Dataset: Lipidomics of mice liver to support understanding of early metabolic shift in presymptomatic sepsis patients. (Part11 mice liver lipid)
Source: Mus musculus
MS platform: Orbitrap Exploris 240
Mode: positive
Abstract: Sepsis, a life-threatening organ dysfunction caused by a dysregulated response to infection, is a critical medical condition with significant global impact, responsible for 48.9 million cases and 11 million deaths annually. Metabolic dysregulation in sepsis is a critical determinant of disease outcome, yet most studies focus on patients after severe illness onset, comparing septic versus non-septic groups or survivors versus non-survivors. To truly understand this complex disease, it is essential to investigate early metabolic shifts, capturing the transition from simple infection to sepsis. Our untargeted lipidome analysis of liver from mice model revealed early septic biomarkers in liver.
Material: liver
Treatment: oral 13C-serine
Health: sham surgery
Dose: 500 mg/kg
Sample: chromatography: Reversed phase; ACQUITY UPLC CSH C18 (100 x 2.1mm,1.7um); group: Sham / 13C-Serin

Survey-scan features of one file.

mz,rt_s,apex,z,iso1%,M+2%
735.873,378,2.2e5,-,-,-
426.342,378,2.1e5,-,-,-
720.867,378,1.9e5,-,-,-
924.488,378,1.6e5,-,-,-
452.395,378,1.5e5,-,-,-
740.547,379,5.3e5,1,48,-
410.762,379,4.3e5,2,44,-
805.051,379,3.4e5,-,-,-
838.198,379,3.4e5,-,-,-
681.472,379,2.9e5,-,-,-
856.492,379,2.5e5,-,-,-
835.536,379,1.8e5,-,-,-
716.438,379,1.7e5,-,-,-
613.521,379,1.7e5,-,-,-
227.448,379,1.6e5,-,-,-
332.331,379,1.6e5,-,-,-
368.425,379,1.5e5,-,-,-
739.528,379,1.4e5,-,-,-
726.530,380,1.0e6,1,68,-
750.507,380,6.2e5,1,53,-
872.539,380,5.5e5,1,75,-
934.511,380,5.2e5,1,55,-
836.199,380,5.2e5,-,-,-
938.530,380,4.3e5,1,68,-
864.231,380,3.8e5,-,-,-
840.623,380,3.3e5,1,74,-
966.527,380,3.2e5,1,48,-
716.514,380,2.6e5,-,-,-
866.229,380,2.5e5,-,-,-
745.553,380,2.2e5,-,-,-
1002.498,380,2.2e5,-,-,-
941.537,380,2.2e5,-,-,-
762.563,380,2.0e5,-,-,-
512.415,380,1.8e5,-,-,-
361.366,380,1.8e5,-,-,-
484.384,380,2.2e5,-,-,-
868.528,380,1.9e5,-,-,-
475.741,380,1.9e5,-,-,-
918.482,380,1.5e5,-,-,-
668.493,380,1.4e5,-,-,-
837.198,381,5.0e5,-,-,-
222.112,381,2.3e5,-,-,-
912.196,381,1.6e5,-,-,-
540.448,381,1.5e5,-,-,-
558.421,381,1.5e5,-,-,-
864.515,381,1.5e5,-,-,-
777.574,382,2.4e5,-,-,-
714.507,382,9.3e5,1,50,-
770.063,382,1.7e5,-,-,-
1011.083,384,1.4e5,-,-,-
450.431,384,2.6e5,1,30,-
522.150,386,1.7e5,1,48,-
626.216,387,4.9e5,1,58,40
777.234,389,1.4e5,-,-,-
716.230,391,2.6e5,-,-,-
758.276,392,5.6e5,1,66,57
792.575,392,2.2e5,-,-,-
667.176,392,1.1e6,1,60,42
685.186,392,5.6e5,-,-,-
717.229,393,2.3e5,1,61,-
563.074,393,2.0e5,1,59,-
729.230,393,1.9e5,-,-,-
579.106,393,1.8e5,1,59,51
686.187,394,4.3e5,-,-,-
687.184,394,3.4e5,-,-,-
376.396,394,2.7e5,-,-,-
755.222,394,2.0e5,-,-,-
651.145,394,1.9e5,1,66,-
786.578,394,1.8e5,-,-,-
721.031,394,1.3e5,-,-,-
777.332,394,1.3e5,2,84,-
556.442,394,1.9e5,-,-,-
814.538,394,1.7e5,-,-,-
657.449,394,1.5e5,-,-,-
778.535,395,1.3e6,1,42,-
742.561,395,7.6e5,1,43,-
798.528,395,3.0e5,1,59,-
772.549,395,2.8e5,-,-,-
236.168,395,2.4e5,-,-,-
728.230,395,2.4e5,-,-,-
754.535,395,1.7e5,-,-,-
912.199,395,1.6e5,1,88,92
722.513,395,1.4e5,-,-,-
570.547,396,1.2e6,1,41,10
714.507,396,9.2e5,1,45,23
882.600,396,3.7e5,1,67,-
652.494,396,3.6e5,1,51,-
816.586,396,3.0e5,1,44,-
840.506,396,2.2e5,-,-,-
283.175,396,1.5e5,-,-,-
777.571,396,1.9e5,-,-,-
614.484,396,1.9e5,-,-,-
775.549,396,1.4e5,-,-,-
797.581,396,1.3e5,-,-,-
408.368,396,1.3e5,-,-,-
776.522,397,1.3e6,1,54,-
397.754,397,3.6e5,2,53,-
386.378,397,2.5e5,-,-,-
659.491,397,2.3e5,1,66,-
824.540,397,2.0e5,-,-,-
892.541,397,1.4e5,-,-,-
788.521,398,6.7e5,1,62,-
752.522,398,4.6e5,-,-,-
678.508,398,3.5e5,1,52,-
842.591,398,2.7e5,1,57,-
979.765,398,1.8e5,-,-,-
819.574,398,1.5e5,-,-,-
331.248,398,3.2e5,-,-,-
401.739,398,2.6e5,-,-,-
338.342,398,2.5e5,-,-,-
402.240,398,2.2e5,-,-,-
730.536,398,2.1e5,-,-,-
255.944,398,1.3e5,-,-,-
804.553,399,9.3e5,-,-,-
834.578,399,3.2e5,1,54,-
820.585,399,2.6e5,-,-,-
502.293,399,1.8e5,-,-,-
798.566,399,1.7e5,-,-,-
418.880,399,1.4e5,-,-,-
616.463,399,1.4e5,-,-,-
371.264,400,8.3e5,2,39,-
768.554,400,6.8e5,1,72,-
786.506,400,6.7e5,-,-,-
578.478,400,6.6e5,1,41,-
763.510,400,2.5e5,-,-,-
859.604,401,2.6e5,-,-,-
726.559,402,7.2e5,-,-,-
371.241,402,6.3e5,-,-,-
836.543,402,3.9e5,-,-,-
926.520,403,9.6e5,-,-,-
725.557,404,1.5e6,-,-,-
928.591,405,9.3e5,-,-,-
1232.836,405,1.3e6,-,-,-
828.603,405,1.2e6,-,-,-
227.451,406,1.4e6,-,-,-
859.537,406,1.3e6,2,135,-
1269.822,406,1.0e6,-,-,-
201.639,407,9.0e5,-,-,-
1270.814,407,1.5e6,-,-,-
958.510,407,1.1e6,-,-,-
1262.317,407,9.9e5,-,-,-
780.555,408,1.3e6,-,-,-
227.447,408,6.6e5,-,-,-
962.530,409,1.2e6,1,58,-
1263.819,409,6.3e5,-,-,-
913.528,410,8.5e5,-,-,-
990.525,411,9.5e5,-,-,-
851.252,412,3.2e5,-,-,-
777.583,413,4.4e5,-,-,-
274.274,413,2.6e5,-,-,-
804.489,413,2.2e5,-,-,-
614.484,413,1.9e5,-,-,-
426.342,413,1.7e5,-,-,-
625.423,415,1.8e5,-,-,-
798.921,415,1.5e5,-,-,-
776.579,415,7.2e5,-,-,-
304.300,415,2.2e5,-,-,-
604.493,416,1.7e5,-,-,-
440.358,417,1.6e5,-,-,-
572.437,417,1.6e5,-,-,-
214.089,417,1.3e5,-,-,-
832.503,417,5.1e5,-,-,-
848.516,417,1.4e5,-,-,-
482.405,418,2.2e5,-,-,-
870.541,419,1.4e6,1,53,27
858.526,419,8.0e5,1,63,-
435.769,419,3.6e5,-,-,-
984.526,419,2.9e5,1,68,-
760.629,419,2.5e5,-,-,-
989.551,419,2.3e5,-,-,-
760.464,419,2.1e5,-,-,-
861.534,419,1.8e5,-,-,-
737.641,419,1.7e5,-,-,-
939.542,419,1.6e5,-,-,-
723.538,419,1.4e5,-,-,-
833.507,419,3.0e5,-,-,-
923.558,419,2.6e5,-,-,-
890.638,419,2.3e5,1,74,-
208.149,419,1.5e5,-,-,-
500.748,419,1.4e5,-,-,-
975.508,419,1.3e5,-,-,-
792.091,420,2.2e5,-,-,-
1016.541,420,2.1e5,1,75,-
851.559,420,1.6e5,2,91,-
758.223,420,1.6e5,-,-,-
777.233,420,1.4e5,-,-,-
920.554,420,1.3e5,-,-,-
476.306,420,1.3e5,-,-,-
988.546,421,2.6e5,-,-,-
795.574,421,2.0e5,-,-,-
468.390,421,1.9e5,-,-,-
752.522,421,1.9e5,1,61,-
806.354,421,1.8e5,-,-,-
906.507,421,1.5e5,-,-,-
864.525,421,1.4e5,-,-,-
916.537,421,5.4e5,1,57,24
792.592,421,4.3e5,1,47,-
874.492,421,4.0e5,1,74,43
765.526,421,3.4e5,-,-,-
896.473,421,2.4e5,1,68,-
512.415,421,1.9e5,-,-,-
436.272,421,1.6e5,-,-,-
978.762,421,1.5e5,-,-,-
858.599,422,2.8e5,1,72,-
214.918,423,2.6e5,-,-,-
242.121,423,1.7e5,-,-,-
350.254,423,1.7e5,-,-,-
799.253,423,1.5e5,-,-,-
714.507,424,3.9e5,1,51,-
238.099,424,1.8e5,-,-,-
662.232,425,2.0e5,1,33,-
659.490,425,1.3e5,2,53,-
288.922,427,2.6e5,-,-,-
350.892,427,2.4e5,-,-,-
628.498,427,1.3e5,-,-,-
282.905,427,3.1e5,-,-,-
750.257,429,1.8e5,-,-,-
258.098,429,1.6e5,-,-,-
791.584,429,1.4e5,-,-,-
802.322,429,1.5e5,-,-,-
667.177,429,1.3e5,1,67,58
786.309,429,1.3e5,-,-,-
772.292,430,1.1e6,-,-,-
800.323,430,2.8e5,-,-,-
773.293,430,9.0e5,-,-,-
774.291,430,7.2e5,1,38,-
865.642,430,1.6e5,-,-,-
754.535,431,6.9e5,-,-,-
931.530,431,5.0e5,1,78,-
510.488,431,3.5e5,-,-,-
236.168,431,2.6e5,-,-,-
394.316,431,1.9e5,-,-,-
452.395,431,1.7e5,-,-,-
371.240,432,5.1e5,-,-,-
993.498,432,4.2e5,-,-,-
300.145,433,4.6e5,-,-,-
769.539,435,1.4e6,-,-,-
740.522,435,1.3e6,-,-,-
778.539,435,1.2e6,-,-,-
803.480,436,9.6e5,-,-,-
227.451,436,1.4e6,-,-,-
704.525,438,9.5e5,-,-,-
801.545,439,1.2e6,-,-,-
654.508,440,1.3e6,-,-,-
1184.834,440,8.0e5,-,-,-
818.569,441,9.9e5,-,-,-
872.538,441,9.6e5,-,-,-
866.524,442,1.3e6,1,63,-
388.394,442,1.2e6,-,-,-
938.531,442,5.9e5,-,-,-
966.529,444,5.3e5,-,-,-
828.553,444,3.7e5,-,-,-
866.631,444,3.6e5,-,-,-
224.128,444,9.5e5,-,-,-
559.433,444,5.4e5,1,38,-
554.477,444,5.2e5,-,-,-
873.543,444,4.2e5,-,-,-
526.431,445,2.6e5,-,-,-
350.254,445,2.3e5,-,-,-
575.407,446,5.2e5,-,-,-
304.300,446,2.0e5,-,-,-
452.394,446,1.9e5,-,-,-
388.254,446,1.8e5,-,-,-
242.121,446,1.6e5,-,-,-
371.240,446,5.8e5,-,-,-
236.168,446,2.8e5,-,-,-
659.527,446,2.5e5,-,-,-
423.770,447,2.2e5,-,-,-
570.457,447,2.1e5,-,-,-
816.262,448,3.0e5,-,-,-
283.175,448,2.8e5,-,-,-
762.200,448,1.4e6,1,43,-
908.291,448,5.7e5,-,-,-
892.538,448,5.6e5,1,63,-
896.472,448,3.8e5,-,-,-
992.542,448,3.8e5,-,-,-
829.491,448,3.4e5,-,-,-
880.261,449,8.4e5,-,-,-
898.552,449,4.3e5,-,-,-
518.494,449,4.2e5,-,-,-
910.292,449,5.0e5,-,-,-
749.533,449,3.8e5,-,-,-
536.504,450,7.2e5,-,-,-
828.488,450,6.7e5,-,-,-
1197.820,452,9.6e5,-,-,-
227.452,455,1.1e6,-,-,-
831.656,457,1.3e6,-,-,-
1198.813,457,9.5e5,-,-,-
791.577,459,8.8e5,-,-,-
910.510,459,1.1e6,-,-,-
1199.313,459,1.1e6,-,-,-
916.533,461,4.6e5,-,-,-
914.529,462,1.4e6,-,-,-
942.529,462,8.5e5,-,-,-
468.389,464,3.0e5,-,-,-
794.061,465,5.4e5,-,-,-
228.105,465,1.8e5,-,-,-
704.229,467,6.7e5,-,-,-
788.547,467,6.6e5,1,66,-
452.363,467,2.9e5,-,-,-
830.567,467,7.4e5,1,68,-
968.541,467,7.1e5,-,-,-
904.535,467,3.1e5,-,-,-
468.336,467,2.5e5,-,-,-
824.547,468,1.5e6,-,-,-
703.235,468,8.3e5,-,-,-
1208.846,468,3.4e5,-,-,-
804.062,468,8.0e5,-,-,-
866.523,468,4.9e5,-,-,-
816.591,468,4.5e5,-,-,-
717.589,468,4.4e5,-,-,-
1221.858,468,3.9e5,-,-,-
807.067,469,1.1e6,1,42,-
874.557,469,1.1e6,1,65,-
817.553,469,5.8e5,-,-,-
864.526,469,5.1e5,-,-,-
857.673,469,4.6e5,-,-,-
411.770,469,4.4e5,2,71,-
842.567,470,1.1e6,1,46,-
868.539,470,1.1e6,1,49,-
782.029,470,9.4e5,-,-,-
778.472,470,9.3e5,-,-,-
795.573,470,7.8e5,2,103,-
825.546,470,7.1e5,-,-,-
794.569,470,5.6e5,-,-,-
942.543,470,5.3e5,-,-,-
824.472,470,4.7e5,-,-,-
821.638,470,3.7e5,-,-,-
813.609,470,9.3e5,1,51,-
816.552,470,6.6e5,-,-,-
936.525,470,6.4e5,-,-,-
805.555,470,4.4e5,-,-,-
599.504,470,4.0e5,-,-,-
438.379,470,4.0e5,-,-,-
580.494,470,4.0e5,-,-,-
742.573,470,3.7e5,-,-,-
803.556,471,6.2e5,-,-,-
891.544,471,5.9e5,-,-,-
838.051,471,3.4e5,-,-,-
872.553,472,3.9e5,-,-,-
892.543,472,6.0e5,-,-,-
716.523,472,3.7e5,-,-,-
856.585,472,3.0e5,-,-,-
940.546,473,6.3e5,1,88,-
720.553,474,1.1e6,1,45,-
846.457,474,4.9e5,-,-,-
842.637,474,3.7e5,-,-,-
969.547,474,3.6e5,-,-,-
585.448,474,2.2e5,-,-,-
837.610,474,2.5e5,-,-,-
846.599,476,4.9e5,1,63,-
372.244,476,1.6e5,-,-,-
408.368,476,1.4e5,-,-,-
651.440,476,1.6e5,-,-,-
429.373,477,3.6e5,-,-,-
283.175,478,1.7e5,-,-,-
432.280,478,1.6e5,-,-,-
635.466,478,1.5e5,-,-,-
793.594,479,8.5e5,1,23,-
703.460,479,1.6e5,-,-,-
861.620,479,1.6e5,-,-,-
889.231,480,5.0e5,-,-,-
708.556,480,3.5e5,1,67,-
681.528,480,2.9e5,-,-,-
969.319,480,6.3e5,-,-,-
947.198,480,6.1e5,-,-,-
985.330,480,4.5e5,1,44,-
815.215,480,3.0e5,1,74,88
268.978,480,2.6e5,-,-,-
949.195,480,2.4e5,-,-,-
225.132,480,2.1e5,-,-,-
470.369,480,1.7e5,-,-,-
701.455,481,9.4e5,1,42,-
925.392,481,5.0e5,1,87,-
359.028,481,4.0e5,1,28,-
941.284,481,1.4e5,-,-,-
685.481,482,6.9e5,1,50,-
951.282,482,6.6e5,-,-,-
891.232,482,4.7e5,1,67,32
890.233,482,4.5e5,-,-,-
925.174,482,3.3e5,1,87,-
938.286,482,3.0e5,-,-,-
931.219,482,2.6e5,-,-,-
245.100,482,1.8e5,-,-,-
232.928,482,1.7e5,-,-,-
231.071,482,1.4e5,-,-,-
850.251,482,1.1e6,1,80,58
680.525,482,6.5e5,-,-,-
925.149,482,5.1e5,1,90,-
743.175,482,4.2e5,1,74,50
811.505,482,3.3e5,-,-,-
299.062,482,3.2e5,-,-,-
514.395,482,1.9e5,-,-,-
760.461,482,1.5e5,-,-,-
945.199,483,8.2e5,1,77,-
965.296,483,7.9e5,-,-,-
872.472,483,5.9e5,-,-,-
744.553,483,3.6e5,-,-,-
355.070,483,2.8e5,-,-,-
878.282,483,2.6e5,-,-,-
